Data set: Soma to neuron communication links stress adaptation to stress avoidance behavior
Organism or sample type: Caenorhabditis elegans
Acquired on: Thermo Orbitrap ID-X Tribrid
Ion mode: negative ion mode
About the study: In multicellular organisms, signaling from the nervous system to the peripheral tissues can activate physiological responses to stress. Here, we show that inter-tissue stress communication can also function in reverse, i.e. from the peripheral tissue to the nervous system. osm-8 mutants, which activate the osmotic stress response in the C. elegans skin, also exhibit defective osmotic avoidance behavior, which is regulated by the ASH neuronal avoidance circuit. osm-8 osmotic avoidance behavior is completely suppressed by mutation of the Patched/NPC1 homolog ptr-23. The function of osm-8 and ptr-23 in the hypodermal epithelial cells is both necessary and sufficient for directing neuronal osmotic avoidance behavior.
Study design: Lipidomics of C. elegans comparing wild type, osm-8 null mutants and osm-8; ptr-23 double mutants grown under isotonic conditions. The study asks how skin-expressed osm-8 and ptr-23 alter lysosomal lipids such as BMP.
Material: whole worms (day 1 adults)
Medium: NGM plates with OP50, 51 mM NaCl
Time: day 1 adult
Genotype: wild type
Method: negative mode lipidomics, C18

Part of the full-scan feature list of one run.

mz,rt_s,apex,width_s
523.400,213,9.0e4,26
483.332,213,8.7e4,27
469.317,213,5.8e4,23
473.283,215,4.2e5,32
372.275,215,3.2e5,8
465.223,215,2.7e5,9
327.254,215,2.3e5,34
353.306,215,1.9e5,41
391.179,215,1.7e5,8
399.275,215,1.5e5,18
413.327,215,1.4e5,40
325.238,215,1.4e5,41
343.249,215,1.2e5,20
525.379,215,9.1e4,15
499.364,215,9.0e4,26
527.431,215,7.3e4,21
513.415,215,7.2e4,38
440.382,215,6.0e4,12
465.358,215,5.5e4,20
587.307,215,5.4e4,26
369.300,216,3.6e5,26
301.202,216,3.2e5,8
313.238,216,2.4e5,29
355.285,216,1.9e5,34
301.236,216,1.9e5,8
511.400,216,1.8e5,29
283.228,216,1.8e5,148
386.194,216,1.6e5,9
371.280,216,1.5e5,14
341.197,216,1.3e5,20
345.228,216,1.2e5,11
409.295,216,1.2e5,24
497.384,216,1.2e5,38
513.379,216,1.0e5,23
470.393,216,7.1e4,17
495.369,216,6.6e4,24
553.411,216,6.4e4,44
358.195,216,6.3e4,14
537.416,216,5.9e4,17
455.228,216,5.4e4,73
